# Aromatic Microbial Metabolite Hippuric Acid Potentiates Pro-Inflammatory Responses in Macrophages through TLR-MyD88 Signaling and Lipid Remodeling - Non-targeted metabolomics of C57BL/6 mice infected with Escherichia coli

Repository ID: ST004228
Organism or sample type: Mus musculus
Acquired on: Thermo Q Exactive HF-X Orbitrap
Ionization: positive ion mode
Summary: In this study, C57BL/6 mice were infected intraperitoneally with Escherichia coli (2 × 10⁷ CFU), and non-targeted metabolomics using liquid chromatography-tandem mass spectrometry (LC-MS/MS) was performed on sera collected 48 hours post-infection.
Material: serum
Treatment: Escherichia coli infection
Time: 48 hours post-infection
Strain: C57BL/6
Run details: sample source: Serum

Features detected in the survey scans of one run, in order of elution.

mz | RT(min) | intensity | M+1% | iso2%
135.1019 | 0.10 | 6.3e6 | - | -
135.1019 | 0.15 | 6.4e6 | - | -
61.0400 | 0.19 | 2.4e6 | - | -
141.1138 | 0.21 | 5.2e6 | - | -
88.0759 | 0.21 | 4.2e6 | - | -
168.1234 | 0.29 | 5.2e6 | - | -
217.1074 | 0.31 | 3.0e6 | - | -
190.1078 | 0.38 | 3.2e6 | - | -
217.1076 | 0.38 | 3.0e6 | - | -
195.1232 | 0.40 | 5.9e6 | - | -
168.1235 | 0.40 | 5.3e6 | - | -
61.0399 | 0.40 | 2.2e6 | - | -
149.1176 | 0.40 | 1.7e6 | - | -
135.1019 | 0.46 | 6.6e6 | - | -
190.1078 | 0.52 | 3.4e6 | - | -
217.1075 | 0.52 | 3.0e6 | - | -
61.0400 | 0.52 | 2.4e6 | - | -
195.1232 | 0.61 | 5.8e6 | - | -
168.1235 | 0.61 | 5.4e6 | - | -
88.0759 | 0.61 | 4.0e6 | - | -
141.1138 | 0.63 | 5.2e6 | - | -
190.1078 | 0.63 | 3.4e6 | - | -
212.0903 | 0.65 | 3.5e5 | - | -
172.1336 | 0.73 | 1.9e6 | - | -
152.1285 | 0.75 | 2.3e6 | - | -
59.0607 | 0.77 | 1.2e6 | - | -
61.0399 | 0.80 | 2.3e6 | - | -
83.0606 | 0.84 | 1.1e6 | - | -
168.1234 | 0.86 | 5.4e6 | - | -
118.0866 | 0.86 | 3.5e6 | - | -
190.1078 | 0.86 | 3.5e6 | - | -
217.1075 | 0.86 | 2.8e6 | - | -
122.0815 | 0.86 | 1.8e6 | - | -
61.0400 | 0.92 | 2.2e6 | - | -
168.1235 | 0.94 | 5.4e6 | - | -
141.1138 | 0.98 | 5.0e6 | - | -
190.1079 | 0.99 | 3.3e6 | - | -
135.1019 | 1.05 | 6.0e6 | - | -
88.0760 | 1.11 | 4.0e6 | - | -
151.0969 | 1.20 | 7.0e6 | - | -
194.0851 | 1.20 | 6.6e6 | - | -
576.4997 | 1.22 | 5.3e5 | - | -
578.5155 | 1.22 | 4.1e5 | - | -
520.4372 | 1.22 | 3.7e5 | - | -
350.2075 | 1.24 | 1.1e6 | 36 | -
480.2789 | 1.24 | 8.9e5 | - | -
475.2981 | 1.24 | 6.8e5 | - | -
561.4891 | 1.24 | 5.0e5 | - | -
498.2894 | 1.24 | 3.9e5 | - | -
492.3245 | 1.24 | 3.9e5 | - | -
492.4057 | 1.24 | 3.7e5 | - | -
491.2930 | 1.24 | 3.6e5 | - | -
492.2979 | 1.24 | 3.6e5 | - | -
370.3323 | 1.26 | 9.8e5 | 27 | -
430.3323 | 1.26 | 7.5e5 | - | -
396.3479 | 1.26 | 6.2e5 | - | -
468.4057 | 1.26 | 4.6e5 | - | -
384.5826 | 1.26 | 4.6e5 | - | -
447.3476 | 1.26 | 4.1e5 | - | -
416.2684 | 1.26 | 3.8e5 | - | -
355.2639 | 1.26 | 3.7e5 | - | -
428.3168 | 1.26 | 3.4e5 | - | -
494.4213 | 1.26 | 3.3e5 | - | -
317.1519 | 1.26 | 3.1e5 | - | -
460.2948 | 1.26 | 3.1e5 | - | -
462.3587 | 1.26 | 2.9e5 | - | -
469.3897 | 1.26 | 2.9e5 | - | -
346.2747 | 1.28 | 6.2e6 | 22 | -
627.5359 | 1.28 | 2.6e6 | 54 | 10
434.7809 | 1.28 | 1.1e6 | 45 | -
404.3166 | 1.28 | 8.5e5 | - | -
515.2907 | 1.28 | 8.3e5 | - | -
290.1897 | 1.28 | 6.6e5 | - | -
449.3633 | 1.28 | 5.6e5 | - | -
390.2678 | 1.28 | 5.4e5 | - | -
356.3166 | 1.28 | 5.2e5 | - | -
382.3322 | 1.28 | 4.7e5 | - | -
625.5203 | 1.28 | 4.5e5 | - | -
466.3899 | 1.28 | 4.5e5 | - | -
438.3587 | 1.28 | 4.2e5 | - | -
159.0809 | 1.28 | 3.8e5 | - | -
433.3683 | 1.28 | 3.6e5 | - | -
464.3744 | 1.28 | 3.5e5 | - | -
445.3318 | 1.28 | 3.4e5 | - | -
503.4104 | 1.28 | 3.0e5 | - | -
331.2636 | 1.30 | 4.4e6 | 25 | -
309.2218 | 1.30 | 4.3e6 | 28 | -
131.0859 | 1.30 | 4.2e6 | - | -
344.2590 | 1.30 | 3.8e6 | 24 | -
95.0858 | 1.30 | 3.7e6 | 13 | -
247.1698 | 1.30 | 3.3e6 | 18 | -
293.1915 | 1.30 | 3.1e6 | 34 | -
117.0702 | 1.30 | 3.0e6 | - | -
261.1855 | 1.30 | 2.9e6 | 17 | -
346.1689 | 1.30 | 2.4e6 | 16 | -
145.1016 | 1.30 | 2.3e6 | - | -
147.1172 | 1.30 | 2.3e6 | - | -
135.1172 | 1.30 | 2.2e6 | - | -
161.0965 | 1.30 | 2.1e6 | - | -
107.0858 | 1.30 | 2.0e6 | - | -
